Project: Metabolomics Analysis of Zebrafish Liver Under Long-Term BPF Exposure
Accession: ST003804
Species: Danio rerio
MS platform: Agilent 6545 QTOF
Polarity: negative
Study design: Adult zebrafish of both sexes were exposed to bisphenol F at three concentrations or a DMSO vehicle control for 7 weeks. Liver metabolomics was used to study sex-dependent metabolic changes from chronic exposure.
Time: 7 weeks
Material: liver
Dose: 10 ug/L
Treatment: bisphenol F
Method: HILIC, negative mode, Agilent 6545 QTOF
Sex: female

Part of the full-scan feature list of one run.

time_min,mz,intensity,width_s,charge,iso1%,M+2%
5.90,119.0,7.2e3,24,-,-,-
5.90,359.1,6.7e3,12,1,12,-
5.90,101.0,3.0e3,21,-,-,-
5.90,85.0,6.8e2,24,-,-,-
5.91,89.0,1.4e4,21,1,3,-
5.91,165.0,6.4e3,9,-,-,-
5.91,367.1,4.6e3,19,1,13,-
5.91,113.0,3.5e3,16,-,-,-
5.91,71.0,3.4e3,22,-,-,-
5.91,161.0,3.2e3,22,-,-,-
5.91,547.2,2.7e3,7,1,19,-
5.91,143.0,2.4e3,21,-,-,-
5.91,131.0,1.0e3,22,-,-,-
5.91,546.2,6.1e2,10,-,-,-
5.91,225.1,5.9e2,22,-,-,-
5.93,128.0,1.0e3,8,-,-,-
5.95,160.1,9.6e2,8,-,-,-
5.95,172.0,4.6e2,4,-,-,-
5.95,191.1,4.4e2,4,-,-,-
5.96,118.1,2.4e4,6,1,4,-
5.96,298.1,2.1e4,5,1,8,-
5.96,174.0,2.7e3,13,-,-,-
5.96,310.1,1.3e3,5,-,-,-
5.96,310.1,9.7e2,7,-,-,-
5.96,383.1,7.8e2,7,-,-,-
5.96,292.1,5.1e2,5,-,-,-
5.98,74.0,5.9e2,6,-,-,-
6.00,124.0,1.6e4,3,-,-,-
6.00,304.1,2.9e3,4,-,-,-
6.00,87.0,2.0e3,12,-,-,-
6.00,101.0,1.1e3,6,-,-,-
6.00,146.0,7.1e2,8,-,-,-
6.01,115.0,2.1e3,8,-,-,-
6.01,363.1,8.3e2,6,-,-,-
6.03,175.0,1.3e5,8,1,4,1
6.05,88.0,2.3e4,7,1,3,-
6.05,130.1,1.2e4,8,1,5,-
6.05,351.1,4.7e3,7,1,11,-
6.06,300.0,6.7e3,9,1,10,-
6.06,359.0,1.8e3,7,-,-,-
6.11,501.0,5.3e2,7,-,-,-
6.13,124.0,4.2e5,9,1,2,3
6.13,249.0,3.4e4,8,1,4,6
6.13,80.0,9.4e3,9,1,6,5
6.13,499.1,2.5e3,7,-,-,-
6.13,624.1,9.9e2,13,-,-,-
6.13,168.0,8.7e2,9,-,-,-
6.15,749.1,5.4e2,12,-,-,-
6.15,999.1,4.9e2,10,-,-,-
6.16,381.1,4.8e2,5,-,-,-
6.16,320.1,4.4e2,8,-,-,-
6.18,318.1,1.4e3,9,-,-,-
6.18,171.0,1.2e3,8,-,-,-
6.21,874.1,6.5e2,13,-,-,-
6.25,195.0,1.5e3,5,-,-,-
6.31,298.0,1.7e3,7,-,-,-
6.33,279.1,1.7e3,9,-,-,-
6.33,403.6,1.2e3,8,-,-,-
6.33,271.0,5.8e2,6,-,-,-
6.35,808.1,1.9e3,8,1,24,-
6.35,173.0,1.1e3,6,-,-,-
6.35,155.1,4.2e2,6,-,-,-
6.36,116.9,6.2e2,8,-,-,-
6.36,83.0,5.9e2,32,-,-,-
6.36,165.0,4.3e2,11,-,-,-
6.36,404.1,4.3e2,6,-,-,-
6.38,195.1,5.3e3,8,-,-,-
6.38,270.1,7.4e2,5,-,-,-
6.40,154.1,8.3e3,16,1,8,-
6.41,300.1,1.2e3,11,-,-,-
6.43,365.1,4.4e2,8,-,-,-
6.44,145.1,6.9e4,9,1,4,-
6.44,291.1,3.2e3,8,1,12,-
6.44,127.1,1.9e3,9,-,-,-
6.44,313.1,1.5e3,9,-,-,-
6.44,128.0,6.6e2,11,-,-,-
6.46,481.2,4.4e2,5,-,-,-
6.51,277.1,6.3e2,5,-,-,-
6.53,205.0,1.1e3,9,-,-,-
6.53,319.0,8.5e2,15,-,-,-
6.54,131.0,7.9e3,7,1,5,-
6.54,113.0,8.8e2,8,-,-,-
6.54,114.0,5.1e2,7,-,-,-
6.56,487.2,2.4e3,7,-,-,-
6.56,337.1,6.4e2,12,-,-,-
6.56,305.0,5.3e2,7,-,-,-
6.58,129.0,1.1e3,12,-,-,-
6.58,87.0,5.2e2,32,-,-,-
6.59,191.0,2.3e3,13,-,-,-
6.59,473.2,1.8e3,7,1,19,-
6.59,147.0,1.6e3,27,-,-,-
6.59,173.0,1.0e3,9,-,-,-
6.61,161.0,4.4e3,10,-,-,-
6.61,664.1,2.7e3,8,1,21,-
6.61,341.1,1.6e3,10,-,-,-
6.61,179.1,1.1e3,22,-,-,-
6.61,194.9,9.9e2,12,-,-,-
6.61,496.2,9.2e2,6,-,-,-
6.63,104.0,1.9e3,7,-,-,-
6.63,209.0,8.7e2,12,-,-,-
